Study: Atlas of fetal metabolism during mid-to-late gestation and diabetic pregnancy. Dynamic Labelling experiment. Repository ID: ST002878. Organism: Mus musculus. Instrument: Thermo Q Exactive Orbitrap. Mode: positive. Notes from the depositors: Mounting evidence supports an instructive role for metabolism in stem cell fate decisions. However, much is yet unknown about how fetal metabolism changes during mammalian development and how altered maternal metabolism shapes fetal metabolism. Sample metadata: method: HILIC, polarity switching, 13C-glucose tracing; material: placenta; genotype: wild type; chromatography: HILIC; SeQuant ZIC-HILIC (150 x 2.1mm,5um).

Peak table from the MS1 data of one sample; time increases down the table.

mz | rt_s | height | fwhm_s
519.8360 | 14 | 1.9e3 | 37
171.1446 | 14 | 1.9e3 | 37
656.7991 | 21 | 1.9e3 | 27
614.8082 | 24 | 9.6e3 | 54
128.9490 | 28 | 1.4e4 | 30
594.7993 | 28 | 2.8e3 | 34
381.8760 | 28 | 2.7e3 | 44
561.8265 | 28 | 2.6e3 | 40
552.8081 | 31 | 3.1e4 | 57
466.8399 | 31 | 3.6e3 | 50
605.7886 | 31 | 3.1e3 | 30
336.1789 | 31 | 2.7e3 | 74
462.8178 | 31 | 2.5e3 | 27
272.2572 | 31 | 2.5e3 | 27
113.1111 | 31 | 2.4e3 | 68
548.8625 | 31 | 1.8e3 | 33
200.1832 | 31 | 1.7e3 | 54
530.8263 | 34 | 1.2e4 | 57
698.7896 | 34 | 6.6e3 | 54
698.7636 | 34 | 6.5e3 | 44
488.4146 | 34 | 3.0e3 | 37
667.7896 | 34 | 2.9e3 | 23
954.6798 | 34 | 2.5e3 | 33
530.4055 | 34 | 2.5e3 | 30
342.8847 | 34 | 2.2e3 | 34
658.7719 | 38 | 1.4e4 | 57
362.0214 | 38 | 8.1e3 | 64
764.7353 | 38 | 6.9e3 | 57
720.7717 | 38 | 6.2e3 | 54
402.0138 | 38 | 4.5e3 | 61
742.7528 | 38 | 4.4e3 | 50
529.9231 | 38 | 3.8e3 | 51
826.7344 | 38 | 3.8e3 | 40
569.9146 | 38 | 2.5e3 | 33
463.9513 | 38 | 2.4e3 | 33
551.9672 | 38 | 2.3e3 | 30
354.8935 | 38 | 2.1e3 | 27
388.1949 | 38 | 1.9e3 | 23
121.0646 | 38 | 1.8e3 | 33
351.4507 | 38 | 1.7e3 | 23
592.7997 | 41 | 1.4e4 | 57
402.8805 | 41 | 1.4e4 | 57
357.9878 | 41 | 8.3e3 | 61
592.8259 | 41 | 7.8e3 | 57
393.8627 | 41 | 2.9e3 | 30
447.8472 | 41 | 2.6e3 | 37
172.1094 | 41 | 2.4e3 | 61
182.0840 | 41 | 2.4e3 | 37
253.1787 | 41 | 2.2e3 | 57
214.1792 | 41 | 1.8e3 | 27
112.1079 | 45 | 3.4e4 | 71
424.8623 | 45 | 1.5e4 | 64
636.7906 | 45 | 1.0e4 | 57
446.4239 | 45 | 3.4e3 | 44
447.3449 | 45 | 2.3e3 | 37
163.0383 | 45 | 2.1e3 | 51
241.2154 | 45 | 1.7e3 | 30
528.3848 | 45 | 1.6e3 | 24
112.1251 | 48 | 6.5e3 | 54
435.8531 | 48 | 4.4e3 | 47
552.3878 | 48 | 3.4e3 | 34
420.8650 | 48 | 2.6e3 | 33
632.8445 | 48 | 2.3e3 | 27
240.1219 | 48 | 2.3e3 | 47
679.9123 | 48 | 2.3e3 | 23
716.8257 | 48 | 1.9e3 | 30
182.1170 | 48 | 1.8e3 | 30
139.0860 | 48 | 1.8e3 | 20
573.9488 | 51 | 4.1e3 | 57
507.9775 | 51 | 3.6e3 | 44
137.0245 | 51 | 3.3e3 | 78
179.1253 | 51 | 2.5e3 | 54
358.8906 | 51 | 2.3e3 | 47
258.2419 | 51 | 2.1e3 | 27
212.1272 | 51 | 1.9e3 | 24
112.1236 | 55 | 6.6e3 | 13
112.0987 | 55 | 5.9e3 | 47
393.4420 | 55 | 3.0e3 | 47
227.1382 | 55 | 2.2e3 | 27
191.0526 | 55 | 1.9e3 | 30
199.0957 | 58 | 2.4e3 | 51
97.0763 | 58 | 2.2e3 | 41
380.1721 | 58 | 2.1e3 | 31
112.1088 | 61 | 3.3e4 | 71
128.9491 | 61 | 7.1e3 | 31
672.7657 | 61 | 2.8e3 | 34
140.0700 | 61 | 2.6e3 | 40
566.8021 | 61 | 2.4e3 | 34
149.0957 | 61 | 1.9e3 | 54
612.7631 | 65 | 2.4e3 | 31
432.2782 | 65 | 2.2e3 | 61
440.8281 | 68 | 4.0e3 | 34
288.1428 | 68 | 2.3e3 | 27
564.7578 | 68 | 2.2e3 | 24
157.1218 | 68 | 2.1e3 | 51
194.1363 | 68 | 2.0e3 | 27
332.8673 | 72 | 2.7e4 | 48
226.9037 | 72 | 1.8e4 | 48
458.7939 | 72 | 4.3e3 | 34
562.7609 | 72 | 4.0e3 | 34
496.7897 | 72 | 3.7e3 | 31
546.7923 | 72 | 2.3e3 | 27
212.1637 | 72 | 2.1e3 | 44
297.1586 | 72 | 1.8e3 | 34
292.8750 | 75 | 3.7e4 | 54
294.8721 | 75 | 1.2e4 | 44
456.7971 | 75 | 6.6e3 | 31
482.8204 | 75 | 3.3e3 | 38
525.9438 | 75 | 2.4e3 | 31
604.7508 | 75 | 1.9e3 | 27
315.2516 | 75 | 1.8e3 | 31
108.0446 | 75 | 1.7e3 | 34
178.8984 | 78 | 3.8e3 | 24
354.0083 | 78 | 2.6e3 | 27
158.0958 | 78 | 2.3e3 | 44
140.0813 | 78 | 2.1e3 | 27
145.9850 | 78 | 2.0e3 | 17
112.0169 | 78 | 1.8e3 | 31
82.9452 | 82 | 7.8e3 | 41
390.8258 | 82 | 7.3e3 | 34
392.8224 | 82 | 6.2e3 | 27
228.9007 | 82 | 6.1e3 | 48
269.9903 | 82 | 3.1e3 | 27
408.7914 | 82 | 3.0e3 | 21
498.7856 | 82 | 2.8e3 | 24
120.9401 | 82 | 2.4e3 | 24
114.1124 | 82 | 2.4e3 | 27
419.9798 | 82 | 2.3e3 | 27
602.7524 | 82 | 2.2e3 | 27
124.0965 | 82 | 2.0e3 | 67
148.0340 | 82 | 2.0e3 | 24
350.8333 | 85 | 1.2e4 | 34
284.8620 | 85 | 1.1e4 | 34
352.8303 | 85 | 7.2e3 | 31
244.8696 | 85 | 2.9e3 | 27
154.0438 | 85 | 2.4e3 | 34
266.9134 | 85 | 2.2e3 | 44
327.0766 | 85 | 2.1e3 | 34
178.0349 | 85 | 1.9e3 | 17
80.9482 | 89 | 1.9e4 | 44
292.0343 | 92 | 7.1e3 | 41
812.5409 | 95 | 6.8e4 | 13
385.2719 | 95 | 6.7e4 | 13
212.0862 | 95 | 1.9e4 | 13
215.0938 | 95 | 1.0e4 | 13
384.2197 | 95 | 8.6e3 | 71
212.0806 | 95 | 7.8e3 | 13
112.0760 | 95 | 7.0e3 | 78
768.5498 | 105 | 8.3e4 | 18
433.3290 | 105 | 7.7e4 | 21
153.0905 | 108 | 8.6e4 | 18
151.1113 | 111 | 8.5e4 | 18
832.5796 | 111 | 8.2e4 | 24
83.0607 | 111 | 4.0e4 | 34
804.5482 | 114 | 8.3e4 | 24
198.1483 | 117 | 6.9e4 | 9
314.1487 | 117 | 4.5e4 | 13
112.1154 | 117 | 4.2e4 | 16
313.1419 | 117 | 3.5e4 | 158
183.1011 | 117 | 3.4e4 | 13
86.0968 | 120 | 8.3e4 | 36
174.1120 | 120 | 7.9e4 | 13
141.0906 | 120 | 7.4e4 | 13
186.1119 | 120 | 7.1e4 | 13
276.1946 | 120 | 6.4e4 | 146
383.2162 | 120 | 5.5e4 | 16
193.1219 | 120 | 2.6e4 | 19
279.0926 | 120 | 2.3e4 | 13
186.2211 | 120 | 2.1e4 | 34
349.2358 | 123 | 7.1e4 | 10
135.0801 | 123 | 6.8e4 | 13
149.0957 | 123 | 6.7e4 | 16
365.2058 | 123 | 6.5e4 | 16
160.1328 | 123 | 5.9e4 | 13
212.0323 | 123 | 5.6e4 | 31
405.1979 | 123 | 5.6e4 | 10
91.0545 | 123 | 5.5e4 | 10
156.1015 | 123 | 5.5e4 | 10
143.1063 | 123 | 5.2e4 | 16
202.1796 | 123 | 5.1e4 | 30
174.1484 | 123 | 4.2e4 | 10
186.1232 | 123 | 3.5e4 | 31
271.0736 | 126 | 8.3e4 | 13
340.8806 | 126 | 7.4e4 | 24
90.0916 | 126 | 5.0e4 | 161
380.8729 | 126 | 4.4e4 | 20
446.8444 | 126 | 3.2e4 | 17
194.1172 | 126 | 3.0e4 | 36
213.0936 | 126 | 3.0e4 | 30
120.1018 | 126 | 2.3e4 | 41
252.0242 | 126 | 1.8e4 | 31
151.0961 | 126 | 1.6e4 | 27
300.2884 | 130 | 6.1e4 | 20
184.0964 | 130 | 4.3e4 | 20
212.0867 | 130 | 3.6e4 | 30
141.1131 | 130 | 3.3e4 | 50
115.0946 | 130 | 2.8e4 | 20
233.0912 | 130 | 2.7e4 | 27
168.0684 | 130 | 2.0e4 | 47
296.0503 | 130 | 1.7e4 | 24
486.8369 | 130 | 1.5e4 | 17
317.9957 | 130 | 1.2e4 | 21
357.9880 | 130 | 1.1e4 | 21
246.1441 | 130 | 7.7e3 | 27
112.1077 | 133 | 2.4e4 | 14
106.0652 | 133 | 1.4e4 | 14
402.8808 | 133 | 1.1e4 | 17
183.1124 | 133 | 8.5e3 | 27
290.8831 | 133 | 7.1e3 | 24
208.1537 | 136 | 2.4e4 | 41
300.1793 | 136 | 1.1e4 | 61
112.1054 | 136 | 1.0e4 | 41
204.0320 | 136 | 9.9e3 | 24
171.1374 | 136 | 8.0e3 | 120
81.0173 | 136 | 7.8e3 | 113
134.0808 | 140 | 2.5e4 | 20
120.0555 | 140 | 1.9e4 | 14
112.0506 | 140 | 1.5e4 | 20
334.8643 | 140 | 7.2e3 | 35
112.1252 | 140 | 5.1e3 | 14
98.9843 | 140 | 3.9e3 | 21
136.0614 | 143 | 7.1e4 | 27
144.9817 | 143 | 7.0e4 | 123
146.9798 | 143 | 2.7e4 | 120
169.0604 | 143 | 2.3e4 | 27
332.8674 | 143 | 1.6e4 | 58
226.9037 | 143 | 1.4e4 | 58
398.8389 | 143 | 1.2e4 | 44
220.1319 | 143 | 1.1e4 | 64
294.8722 | 143 | 9.3e3 | 61
101.0791 | 143 | 7.7e3 | 24
159.1124 | 143 | 6.1e3 | 27
149.0593 | 143 | 4.6e3 | 14
117.0697 | 143 | 3.9e3 | 24
124.0866 | 147 | 3.7e4 | 21
127.0862 | 147 | 1.0e4 | 38
121.9660 | 147 | 1.0e4 | 31
438.8311 | 147 | 6.4e3 | 48
504.8025 | 147 | 4.4e3 | 14
141.1018 | 147 | 4.4e3 | 14
86.0603 | 150 | 7.6e4 | 21
136.0386 | 150 | 4.3e4 | 14
292.8750 | 150 | 2.4e4 | 64
161.0915 | 150 | 1.8e4 | 34
390.8259 | 150 | 5.2e3 | 20
127.0499 | 154 | 3.5e4 | 31
125.0706 | 154 | 3.4e4 | 31
123.0476 | 154 | 2.0e4 | 24
183.0734 | 154 | 8.3e3 | 21
286.8589 | 154 | 5.4e3 | 24
352.8304 | 154 | 4.8e3 | 17
175.0472 | 157 | 5.9e4 | 24
123.0611 | 157 | 5.7e4 | 17
206.0805 | 157 | 4.1e4 | 27
123.0624 | 157 | 3.3e4 | 17
112.1080 | 157 | 3.3e4 | 51
221.1690 | 157 | 2.7e4 | 24
177.0653 | 157 | 1.3e4 | 24
292.0343 | 157 | 1.1e4 | 44
350.8332 | 157 | 8.9e3 | 21
285.2887 | 157 | 8.7e3 | 17
284.8619 | 157 | 8.1e3 | 41
160.0751 | 157 | 7.3e3 | 27
122.0599 | 157 | 6.6e3 | 113
302.3041 | 157 | 5.6e3 | 17
193.1581 | 157 | 5.1e3 | 27
314.0162 | 157 | 4.9e3 | 44
119.0602 | 160 | 2.2e4 | 21
79.0415 | 160 | 1.8e4 | 17
80.0498 | 160 | 1.3e4 | 21
108.0445 | 160 | 1.3e4 | 24
96.0446 | 160 | 1.2e4 | 24
188.0700 | 160 | 9.2e3 | 31
125.0819 | 160 | 8.1e3 | 51
176.0289 | 160 | 6.5e3 | 47
228.9007 | 160 | 5.7e3 | 37
95.0857 | 164 | 8.1e4 | 37
169.0576 | 164 | 1.5e4 | 24
113.1184 | 164 | 1.0e4 | 90
290.2676 | 164 | 7.6e3 | 107
82.9452 | 164 | 6.9e3 | 27
114.1276 | 164 | 6.5e3 | 61
193.1077 | 164 | 5.5e3 | 20
186.9115 | 164 | 5.4e3 | 48
294.0314 | 164 | 4.9e3 | 21
224.0909 | 164 | 4.2e3 | 20
170.0918 | 167 | 1.9e4 | 38
80.9482 | 167 | 1.5e4 | 41
250.0924 | 167 | 1.4e4 | 24
103.0866 | 167 | 3.6e3 | 24
124.0390 | 171 | 3.0e4 | 47
148.9818 | 171 | 7.5e3 | 17
156.9479 | 171 | 6.9e3 | 30
154.0970 | 171 | 6.7e3 | 14
157.0855 | 171 | 4.2e3 | 60
168.0650 | 174 | 7.1e4 | 30
150.0545 | 174 | 5.0e4 | 30
147.0759 | 174 | 2.2e4 | 27
178.0527 | 174 | 1.0e4 | 44
235.0116 | 174 | 9.8e3 | 51
254.1012 | 174 | 8.9e3 | 54
122.0234 | 174 | 8.6e3 | 17
280.1532 | 174 | 7.7e3 | 48
174.1483 | 174 | 6.8e3 | 41
187.0959 | 174 | 6.3e3 | 61
199.9722 | 174 | 5.1e3 | 30
245.0257 | 174 | 5.0e3 | 17
88.0396 | 174 | 4.4e3 | 40
208.1326 | 174 | 3.9e3 | 14
134.0597 | 177 | 8.2e4 | 13
132.0652 | 177 | 5.6e4 | 63
182.0555 | 177 | 1.4e4 | 44
248.1271 | 177 | 1.1e4 | 30
213.0297 | 177 | 1.1e4 | 48
254.1164 | 177 | 1.0e4 | 31
212.1083 | 177 | 7.4e3 | 20
316.1742 | 177 | 6.5e3 | 37
115.0502 | 177 | 6.2e3 | 17
226.0814 | 177 | 4.8e3 | 20
143.0392 | 177 | 4.7e3 | 40
175.0895 | 177 | 4.6e3 | 56
90.0552 | 181 | 5.7e4 | 57
244.1534 | 181 | 5.2e4 | 44
215.0476 | 181 | 1.3e4 | 44
188.0370 | 181 | 1.3e4 | 40
109.0318 | 181 | 1.3e4 | 20
290.1950 | 181 | 1.1e4 | 34
220.1061 | 181 | 7.6e3 | 20
200.0911 | 181 | 7.3e3 | 67
182.0477 | 181 | 6.5e3 | 47
286.1021 | 181 | 5.6e3 | 23
185.0915 | 181 | 5.4e3 | 30
176.0912 | 181 | 5.2e3 | 40
258.0728 | 181 | 5.2e3 | 23
242.1121 | 181 | 4.9e3 | 20
146.1647 | 181 | 4.7e3 | 30
151.0862 | 181 | 3.7e3 | 23
144.1379 | 181 | 3.5e3 | 27
266.1375 | 184 | 5.1e4 | 51
112.1081 | 184 | 2.9e4 | 47
154.0605 | 184 | 2.8e4 | 27
243.1022 | 184 | 2.0e4 | 23
288.1794 | 184 | 1.5e4 | 40
206.1170 | 184 | 9.4e3 | 34
117.0546 | 184 | 8.4e3 | 20
346.2206 | 184 | 7.5e3 | 53
308.0838 | 184 | 6.1e3 | 23
232.1441 | 184 | 5.0e3 | 30
270.1323 | 184 | 3.3e3 | 17
95.0606 | 188 | 4.0e4 | 106
171.0758 | 188 | 3.1e4 | 54
239.1016 | 188 | 2.2e4 | 27
126.0217 | 188 | 2.2e4 | 33
305.0842 | 188 | 1.9e4 | 30
211.9957 | 188 | 1.5e4 | 33
162.9973 | 188 | 1.4e4 | 27
180.0874 | 188 | 9.8e3 | 37
377.1436 | 188 | 9.8e3 | 30
168.0320 | 188 | 8.4e3 | 30
232.1414 | 188 | 8.3e3 | 44
235.1632 | 188 | 8.0e3 | 44
334.1110 | 188 | 7.0e3 | 43
245.0580 | 188 | 6.7e3 | 40
445.1627 | 188 | 6.0e3 | 34
116.1068 | 188 | 5.3e3 | 91
298.1634 | 188 | 4.9e3 | 23
205.1178 | 188 | 4.5e3 | 20
103.0543 | 191 | 7.7e4 | 13
113.0709 | 191 | 1.9e4 | 27
283.1024 | 191 | 1.2e4 | 30
312.1288 | 191 | 1.2e4 | 30
245.0944 | 191 | 8.5e3 | 68
232.1655 | 191 | 6.3e3 | 37
273.0445 | 191 | 5.3e3 | 17
196.0798 | 191 | 4.4e3 | 46
227.0284 | 194 | 9.0e3 | 20
158.1648 | 194 | 4.9e3 | 37
251.9880 | 194 | 4.7e3 | 16
235.0796 | 197 | 5.1e4 | 40
160.1327 | 197 | 5.1e4 | 39
113.0345 | 197 | 4.7e4 | 30
112.1086 | 197 | 3.2e4 | 20
156.9980 | 197 | 3.1e4 | 17
236.0719 | 197 | 2.9e4 | 43
113.1090 | 197 | 1.8e4 | 13
120.0759 | 197 | 1.7e4 | 16
166.0779 | 197 | 1.2e4 | 13
180.0321 | 197 | 9.2e3 | 29
252.0470 | 197 | 6.7e3 | 27
152.0644 | 197 | 6.1e3 | 20
89.0793 | 197 | 4.4e3 | 36
120.0655 | 201 | 2.7e4 | 77
192.0860 | 201 | 2.1e4 | 44
319.1638 | 201 | 1.2e4 | 40
310.1635 | 201 | 1.2e4 | 50
479.1897 | 201 | 1.1e4 | 20
290.0846 | 201 | 8.5e3 | 23
214.0635 | 201 | 7.1e3 | 60
273.0582 | 201 | 6.1e3 | 16
214.1430 | 201 | 5.9e3 | 39
